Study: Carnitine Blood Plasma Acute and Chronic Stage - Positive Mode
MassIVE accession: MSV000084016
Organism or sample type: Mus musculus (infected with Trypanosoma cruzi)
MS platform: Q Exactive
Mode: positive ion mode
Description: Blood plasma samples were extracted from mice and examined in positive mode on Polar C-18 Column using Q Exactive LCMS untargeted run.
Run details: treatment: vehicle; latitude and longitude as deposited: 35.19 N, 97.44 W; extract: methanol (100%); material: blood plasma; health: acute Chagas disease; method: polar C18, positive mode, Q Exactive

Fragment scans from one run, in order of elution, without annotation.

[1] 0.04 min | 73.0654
mz: 53.039; 55.019; 55.055; 58.042; 73.065
height: 6; 5; 100; 4; 43

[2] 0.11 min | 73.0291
mz: 53.039; 55.019; 55.055; 58.042; 73.029
height: 5; 6; 100; 5; 78

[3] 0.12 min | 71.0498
mz: 50.342; 53.003; 53.039; 71.050
height: 2; 3; 20; 100

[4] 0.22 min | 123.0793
mz: 53.039; 55.935; 67.055; 71.930; 72.938; 79.055; 81.070; 90.948; 95.050; 96.045; 99.949; 100.025; 105.045; 107.951; 108.959; 113.964; 117.959; 117.967; 123.081
height: 5; 11; 4; 3; 100; 3; 4; 42; 66; 3; 8; 2; 2; 3; 5; 14; 3; 2; 3

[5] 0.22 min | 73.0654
mz: 55.055; 55.935; 56.050; 56.058; 58.042; 63.906; 71.030; 73.066
height: 100; 70; 15; 17; 6; 4; 72; 42

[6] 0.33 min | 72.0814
mz: 53.039; 55.055; 56.050; 57.058; 72.081
height: 4; 100; 5; 27; 75

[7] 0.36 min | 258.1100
mz: 60.082; 83.061; 84.045; 86.097; 98.985; 104.107; 125.000; 184.074; 199.991; 258.110
height: 7; 2; 2; 15; 3; 100; 20; 9; 2; 27

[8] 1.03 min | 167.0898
mz: 84.960; 102.971; 120.081; 120.981; 121.084; 125.986; 143.997
height: 100; 17; 3; 5; 20; 3; 4

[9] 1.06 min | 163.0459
mz: 56.965; 80.946; 84.960; 98.956; 98.976; 116.966; 122.019; 139.982; 140.030; 163.047
height: 2; 35; 7; 11; 2; 62; 2; 100; 24; 9

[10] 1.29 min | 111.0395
mz: 56.966; 77.013; 78.999; 83.061; 87.005; 88.005; 97.010; 106.015
height: 4; 2; 4; 3; 4; 100; 57; 3

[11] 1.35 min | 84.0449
mz: 56.050; 84.045
height: 20; 100

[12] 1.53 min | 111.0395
mz: 56.966; 77.013; 78.999; 83.061; 87.004; 88.005; 97.010; 106.015
height: 5; 4; 4; 5; 4; 100; 55; 3

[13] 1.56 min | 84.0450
mz: 56.050; 72.028; 84.045
height: 21; 1; 100

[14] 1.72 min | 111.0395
mz: 55.055; 56.966; 77.013; 78.999; 83.061; 87.004; 88.005; 97.010; 106.015
height: 2; 5; 5; 5; 5; 3; 100; 60; 3

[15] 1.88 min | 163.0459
mz: 80.946; 84.960; 98.956; 116.966; 139.982; 140.030; 163.047
height: 35; 6; 12; 62; 100; 18; 6

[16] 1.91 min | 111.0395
mz: 55.055; 56.965; 77.013; 78.999; 83.061; 87.005; 88.005; 97.010; 106.015
height: 3; 4; 3; 3; 5; 2; 100; 54; 3

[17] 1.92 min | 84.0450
mz: 56.050; 72.029; 84.045
height: 20; 1; 100

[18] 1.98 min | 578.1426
mz: 55.935; 72.938; 99.948; 107.951; 146.984; 158.984; 165.971; 170.985; 173.972; 183.980; 185.996; 200.009; 204.006; 226.013; 228.007; 242.009; 243.018; 246.045; 253.002; 254.011; 282.028; 298.024; 299.031; 300.040; 329.040; 330.049; 331.021; 359.050; 387.081; 504.141; 516.105; 518.120; 530.120; 548.132; 550.110; 578.141
height: 8; 9; 5; 6; 6; 7; 6; 5; 6; 6; 9; 5; 22; 7; 5; 6; 9; 29; 6; 6; 9; 7; 7; 73; 10; 26; 7; 16; 5; 6; 25; 85; 7; 53; 100; 7

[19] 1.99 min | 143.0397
mz: 55.055; 56.943; 60.987; 69.034; 72.081; 72.938; 78.998; 83.049; 90.948; 97.008; 97.065; 102.013; 114.966; 118.967; 120.024; 125.023; 138.034
height: 3; 4; 5; 12; 3; 5; 16; 2; 2; 35; 4; 10; 6; 4; 100; 6; 5

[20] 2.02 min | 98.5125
mz: 56.966; 70.066; 71.050; 72.938; 77.999; 87.005; 90.948; 96.010
height: 33; 5; 4; 12; 14; 100; 8; 9

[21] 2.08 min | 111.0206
mz: 56.966; 77.013; 78.999; 83.050; 83.061; 87.005; 88.005; 97.010; 106.015
height: 4; 4; 4; 2; 4; 3; 100; 63; 3

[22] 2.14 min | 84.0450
mz: 56.050; 84.045
height: 20; 100

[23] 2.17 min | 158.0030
mz: 78.998; 97.008; 106.992; 111.969; 112.076; 125.003; 130.008; 141.970; 148.018; 158.003
height: 22; 63; 64; 3; 4; 100; 3; 2; 2; 2

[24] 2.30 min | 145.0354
mz: 60.987; 71.050; 78.998; 84.960; 97.008; 99.044; 104.009; 121.966; 122.019; 127.039; 145.036
height: 3; 4; 6; 5; 12; 13; 4; 4; 100; 3; 3

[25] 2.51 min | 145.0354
mz: 60.987; 71.050; 78.998; 84.960; 97.008; 99.044; 104.009; 121.966; 122.019; 127.039; 145.036
height: 3; 4; 6; 4; 14; 12; 3; 4; 100; 3; 4

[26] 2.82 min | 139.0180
mz: 56.966; 79.055; 79.949; 83.050; 93.070; 95.050; 95.061; 97.065; 97.992; 111.056; 115.970; 116.003; 121.029; 121.040; 126.045
height: 100; 3; 7; 3; 4; 2; 2; 9; 3; 3; 16; 2; 3; 11; 2

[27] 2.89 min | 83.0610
mz: 55.055; 59.533; 71.433; 83.061
height: 27; 4; 8; 100

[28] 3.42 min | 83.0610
mz: 50.976; 55.055; 83.061
height: 5; 19; 100

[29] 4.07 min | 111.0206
mz: 56.966; 57.936; 78.999; 88.005; 97.010; 100.012; 106.015
height: 3; 2; 3; 100; 63; 2; 3

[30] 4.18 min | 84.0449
mz: 56.050; 84.045
height: 21; 100

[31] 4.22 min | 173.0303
mz: 72.938; 78.997; 80.993; 89.940; 90.948; 97.008; 99.004; 104.009; 107.951; 108.951; 122.019; 125.961; 130.967; 131.969; 132.004; 144.055; 145.035; 145.064; 148.977; 149.980; 150.014; 173.030
height: 3; 2; 5; 5; 3; 4; 30; 6; 5; 3; 100; 3; 7; 7; 42; 3; 8; 3; 6; 7; 98; 12

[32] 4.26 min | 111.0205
mz: 57.936; 79.000; 88.005; 97.010; 100.012; 106.015; 111.021
height: 2; 3; 100; 56; 3; 3; 2

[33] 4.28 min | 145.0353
mz: 60.987; 62.930; 78.998; 97.008; 99.044; 104.009; 121.966; 122.019; 140.030; 145.035
height: 3; 4; 7; 12; 4; 4; 10; 100; 3; 10

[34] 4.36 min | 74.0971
mz: 56.050; 57.034; 57.071; 74.097
height: 41; 16; 2; 100

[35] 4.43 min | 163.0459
mz: 80.931; 80.946; 84.960; 98.956; 116.966; 121.957; 122.019; 138.034; 139.982; 140.030; 163.046
height: 4; 28; 3; 8; 46; 9; 8; 7; 84; 100; 52

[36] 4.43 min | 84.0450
mz: 56.050; 84.045
height: 20; 100

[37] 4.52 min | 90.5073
mz: 56.966; 58.987; 72.045; 72.081
height: 21; 4; 7; 100

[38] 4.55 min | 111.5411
mz: 57.936; 78.999; 79.997; 88.005; 89.002; 97.010; 98.008; 100.012; 106.015; 107.013
height: 2; 3; 3; 100; 85; 53; 44; 3; 4; 3

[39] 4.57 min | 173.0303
mz: 72.938; 80.993; 89.940; 90.904; 90.948; 97.008; 99.004; 104.009; 107.951; 108.951; 122.019; 125.961; 130.966; 131.968; 132.004; 145.035; 148.977; 149.940; 149.980; 150.014; 173.030
height: 4; 3; 5; 3; 3; 4; 30; 6; 7; 4; 100; 4; 8; 7; 37; 9; 9; 5; 10; 93; 15

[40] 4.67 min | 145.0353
mz: 60.987; 62.930; 78.998; 97.008; 99.044; 103.956; 104.009; 121.966; 122.019; 145.035
height: 3; 10; 6; 12; 11; 5; 5; 22; 100; 12
